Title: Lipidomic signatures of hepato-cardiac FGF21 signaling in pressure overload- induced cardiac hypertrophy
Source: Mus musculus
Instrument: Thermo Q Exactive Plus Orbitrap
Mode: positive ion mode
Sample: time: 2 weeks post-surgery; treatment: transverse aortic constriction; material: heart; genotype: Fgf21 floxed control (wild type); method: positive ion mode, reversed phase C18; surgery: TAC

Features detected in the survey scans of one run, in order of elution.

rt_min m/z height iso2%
14.61 894.6931 1.2e5 -
14.63 872.7104 1.7e6 -
14.63 846.6950 1.1e6 -
14.63 676.6597 3.1e5 -
14.63 658.6494 1.5e5 -
14.63 366.2480 1.4e5 -
14.63 420.2588 1.1e5 -
14.63 386.2532 9.9e4 -
14.65 672.6259 1.3e6 -
14.65 694.6821 1.1e6 -
14.65 1495.9624 3.3e5 -
14.65 840.7277 1.6e5 -
14.65 682.6702 1.4e5 -
14.65 814.6883 1.3e5 -
14.65 430.3160 1.2e5 -
14.65 748.5424 9.0e4 -
14.65 956.8282 8.5e4 -
14.65 764.5236 8.3e4 -
14.65 358.2222 8.2e4 -
14.65 169.1334 7.9e4 -
14.65 330.2274 7.7e4 -
14.65 1073.8612 7.0e4 -
14.65 475.2884 6.9e4 -
14.65 360.2744 6.9e4 -
14.68 786.7007 1.8e6 13
14.68 695.5034 1.2e6 -
14.68 800.7165 7.2e5 -
14.68 758.6689 5.5e5 -
14.68 684.6136 3.7e5 -
14.68 577.5188 3.1e5 -
14.68 744.6532 1.7e5 -
14.68 390.2844 1.4e5 -
14.68 726.6605 1.4e5 -
14.68 358.2584 1.4e5 -
14.68 385.2731 1.3e5 -
14.68 811.6046 8.7e4 -
14.68 518.3322 8.5e4 -
14.68 546.3638 7.7e4 -
14.68 478.3010 7.6e4 -
14.68 517.3356 7.5e4 -
14.68 235.1690 7.1e4 -
14.68 488.3003 6.9e4 -
14.68 492.3533 6.9e4 -
14.68 346.2583 6.8e4 -
14.68 355.2837 6.7e4 -
14.71 710.6292 4.9e5 -
14.71 515.4240 2.6e5 -
14.71 420.2952 1.5e5 -
14.71 899.7290 1.4e5 -
14.71 460.2902 9.8e4 -
14.71 473.3771 9.6e4 -
14.71 334.2213 9.5e4 -
14.71 436.2905 8.7e4 -
14.71 603.5347 8.2e4 -
14.71 476.2852 7.7e4 -
14.71 414.2847 7.5e4 -
14.74 888.7071 1.7e5 -
14.74 575.5032 1.7e5 -
14.74 422.2746 1.0e5 -
14.74 506.3324 9.8e4 -
14.76 1438.9713 4.7e5 -
14.76 1058.8132 4.2e5 -
14.76 571.4715 2.9e5 -
14.76 651.5345 2.8e5 -
14.76 1421.9466 2.7e5 -
14.76 1462.9708 2.4e5 -
14.76 310.3097 1.8e5 -
14.76 504.3530 1.1e5 -
14.76 488.3216 9.9e4 -
14.79 826.6681 1.6e6 -
14.79 508.3491 1.1e6 -
14.79 409.3818 1.1e6 -
14.79 1472.9643 1.1e6 -
14.79 1488.9878 9.9e5 -
14.79 388.2549 7.9e5 -
14.79 169.0856 7.0e5 -
14.79 621.4874 6.9e5 -
14.79 205.0855 6.0e5 -
14.79 590.4282 5.9e5 -
14.79 898.7280 3.5e5 -
14.79 402.2480 2.3e5 -
14.79 246.2421 2.0e5 -
14.79 464.3210 1.9e5 -
14.79 330.2630 1.8e5 -
14.79 165.0907 1.6e5 -
14.79 472.3261 1.6e5 -
14.79 320.2062 1.5e5 -
14.79 193.1221 1.5e5 -
14.82 652.6589 1.0e6 -
14.82 336.2005 1.9e5 -
14.82 267.1583 1.6e5 -
14.82 634.4522 1.5e5 -
14.82 208.1330 1.4e5 -
14.82 153.0908 1.4e5 -
14.82 400.2689 1.3e5 -
14.82 272.1852 1.2e5 -
14.82 304.2113 1.2e5 -
14.86 940.7370 1.3e6 -
14.86 650.5102 9.1e5 -
14.86 886.7250 2.5e5 -
